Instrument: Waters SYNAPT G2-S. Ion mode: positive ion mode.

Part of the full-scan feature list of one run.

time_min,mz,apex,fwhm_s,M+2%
9.29,791.489,9.9e2,7,-
9.29,522.382,8.4e2,8,-
9.29,797.554,7.8e2,11,-
9.29,714.588,5.9e2,8,-
9.29,399.178,4.5e2,8,-
9.29,753.537,4.2e2,4,-
9.29,311.291,3.9e2,10,-
9.29,831.670,3.5e2,26,-
9.31,496.420,6.6e3,4,-
9.31,511.359,1.5e3,4,-
9.31,747.464,1.1e3,6,-
9.31,709.510,7.5e2,4,-
9.31,550.342,6.3e2,18,-
9.31,908.708,5.7e2,7,-
9.31,781.578,4.5e2,19,-
9.32,638.483,6.6e3,7,11
9.32,309.279,5.0e3,6,-
9.32,555.386,4.0e3,4,-
9.32,594.457,3.8e3,6,-
9.32,435.368,3.7e3,3,-
9.32,599.413,3.4e3,4,-
9.32,615.386,2.9e3,5,-
9.32,452.395,2.9e3,3,-
9.32,325.271,2.7e3,3,-
9.32,151.097,2.1e3,5,-
9.32,571.361,2.0e3,5,-
9.32,659.413,2.0e3,6,21
9.32,703.439,2.0e3,5,-
9.32,369.298,2.0e3,6,-
9.32,665.484,1.4e3,7,-
9.32,687.466,1.4e3,4,-
9.32,533.404,1.3e3,5,-
9.32,550.433,9.5e2,9,-
9.32,731.493,6.0e2,8,-
9.32,215.127,5.0e2,34,-
9.32,337.105,4.5e2,10,-
9.32,551.429,4.1e2,10,-
9.34,577.431,2.7e3,5,-
9.34,643.440,2.2e3,5,-
9.34,621.457,2.1e3,5,-
9.34,600.426,1.7e3,6,-
9.34,425.410,1.4e3,6,-
9.34,319.284,1.2e3,9,-
9.34,622.459,1.0e3,3,-
9.34,473.306,7.6e2,9,-
9.34,459.178,6.9e2,7,-
9.34,357.241,5.6e2,4,-
9.34,443.206,5.5e2,9,-
9.34,732.546,3.7e2,11,-
9.34,173.079,3.6e2,55,-
9.36,688.519,4.6e2,13,-
9.38,600.467,1.6e3,8,-
9.38,644.494,8.8e2,9,-
9.38,776.536,5.6e2,26,-
9.38,794.638,5.5e2,11,-
9.38,469.354,5.3e2,9,-
9.38,815.598,5.0e2,11,-
9.38,703.430,4.3e2,8,-
9.38,357.147,3.8e2,7,-
9.38,561.360,3.8e2,28,-
9.39,556.441,2.5e3,8,-
9.39,473.309,5.9e2,29,-
9.39,533.345,5.2e2,8,-
9.39,614.484,4.2e2,12,-
9.39,577.370,4.1e2,8,-
9.39,517.369,3.9e2,9,-
9.41,512.415,3.5e3,8,-
9.41,904.692,1.1e3,5,-
9.41,575.283,8.4e2,7,-
9.41,577.439,8.2e2,5,-
9.41,469.390,7.1e2,8,-
9.41,758.562,6.1e2,11,-
9.41,495.390,6.0e2,5,-
9.41,826.614,6.0e2,10,-
9.41,823.312,5.6e2,11,-
9.41,715.539,4.1e2,9,-
9.41,460.192,3.9e2,11,-
9.44,468.389,3.9e3,7,-
9.44,407.336,3.1e3,7,-
9.44,424.363,2.9e3,7,-
9.44,547.230,2.9e3,5,-
9.44,363.310,2.5e3,9,-
9.44,445.292,2.0e3,5,-
9.44,503.205,1.9e3,6,-
9.44,489.319,1.9e3,6,-
9.44,483.179,1.7e3,5,-
9.44,531.257,1.5e3,5,-
9.44,355.285,1.4e3,5,-
9.44,429.318,1.4e3,4,-
9.44,591.257,1.4e3,7,-
9.44,549.412,1.3e3,31,-
9.44,327.252,1.3e3,6,-
9.44,544.458,1.2e3,5,-
9.44,401.266,1.2e3,5,-
9.44,385.293,1.1e3,7,-
9.44,355.131,1.1e3,6,-
9.44,451.362,1.1e3,7,-
9.44,487.232,1.0e3,5,-
9.44,814.575,1.0e3,6,-
9.44,445.222,1.0e3,7,-
9.44,516.426,1.0e3,6,-
9.44,467.204,9.9e2,6,-
9.44,843.682,8.9e2,7,-
9.44,461.197,8.6e2,5,-
9.44,339.157,8.5e2,7,-
9.44,473.343,8.4e2,7,-
9.44,499.153,8.2e2,7,-
9.44,782.718,7.5e2,10,-
9.44,750.608,7.4e2,14,-
9.44,824.767,7.2e2,8,-
9.44,380.337,7.1e2,7,-
9.44,551.502,7.0e2,10,-
9.44,818.605,6.7e2,42,-
9.44,829.720,6.6e2,10,-
9.44,519.179,6.3e2,8,-
9.44,827.709,6.2e2,12,-
9.44,857.703,5.8e2,11,-
9.44,719.524,5.7e2,24,-
9.44,876.800,5.7e2,8,-
9.44,607.233,5.5e2,8,-
9.44,133.064,5.0e2,8,-
9.44,801.689,4.9e2,10,-
9.44,808.737,4.9e2,11,-
9.44,689.527,4.9e2,9,-
9.44,839.290,4.8e2,31,-
9.44,830.545,4.7e2,12,-
9.44,280.097,4.7e2,13,-
9.44,313.273,4.5e2,5,-
9.44,815.706,4.5e2,26,-
9.44,846.704,4.4e2,41,-
9.44,566.388,4.4e2,29,-
9.44,593.417,4.4e2,13,-
9.44,850.785,4.3e2,11,-
9.44,479.332,4.3e2,8,-
9.44,787.676,4.1e2,11,-
9.44,815.647,4.1e2,35,-
9.44,832.686,3.9e2,8,-
9.44,823.758,3.8e2,8,-
9.44,855.685,3.8e2,9,-
9.44,704.546,3.7e2,12,-
9.44,820.558,3.7e2,15,-
9.46,821.653,8.5e2,25,-
9.46,465.318,8.3e2,8,-
9.46,481.292,5.5e2,5,-
9.46,635.281,4.4e2,7,-
9.46,313.186,3.8e2,53,-
9.46,483.219,3.5e2,43,-
9.47,820.659,8.8e2,12,-
9.47,863.643,6.3e2,8,-
9.47,538.431,6.2e2,4,-
9.47,705.506,6.0e2,31,-
9.47,483.367,5.7e2,4,-
9.47,371.105,5.1e2,10,-
9.47,783.600,4.0e2,7,-
9.47,683.505,3.6e2,7,-
9.49,283.264,2.0e3,7,-
9.49,774.596,1.2e3,7,-
9.49,814.594,5.5e2,9,-
9.49,812.576,4.8e2,7,-
9.49,768.545,4.6e2,7,-
9.49,856.604,4.4e2,6,-
9.49,732.599,4.2e2,14,-
9.49,841.667,4.2e2,20,-
9.51,730.567,1.9e3,5,-
9.51,439.425,7.9e2,9,-
9.51,724.521,5.1e2,8,-
9.51,486.505,5.0e2,6,-
9.51,568.444,4.3e2,4,-
9.52,686.540,2.3e3,3,-
9.52,284.294,1.9e3,4,-
9.52,776.624,1.3e3,22,-
9.52,414.431,6.9e2,5,-
9.52,512.378,4.4e2,27,-
9.54,642.515,3.0e3,5,-
9.54,755.530,1.1e3,4,-
9.54,777.542,9.8e2,6,-
9.54,680.491,4.3e2,8,-
9.54,563.356,3.8e2,7,-
9.56,598.489,3.1e3,4,-
9.56,733.516,2.1e3,3,-
9.56,171.149,5.8e2,27,-
9.56,522.597,5.5e2,71,-
9.56,387.136,4.8e2,13,-
9.56,199.181,3.8e2,117,-
9.58,554.462,3.6e3,6,-
9.58,712.507,1.1e3,3,-
9.58,733.535,4.6e2,16,-
9.58,871.707,3.7e2,29,-
9.59,689.490,5.6e3,4,-
9.59,510.436,2.9e3,4,-
9.59,405.357,2.6e3,3,-
9.59,962.733,9.4e2,6,-
9.59,385.235,8.7e2,6,-
9.59,481.870,6.4e2,4,-
9.59,371.164,4.8e2,9,-
9.59,550.346,4.1e2,13,-
9.61,667.477,7.3e3,4,-
9.61,383.314,7.8e2,3,-
9.61,839.658,4.7e2,22,-
9.61,815.665,3.6e2,19,-
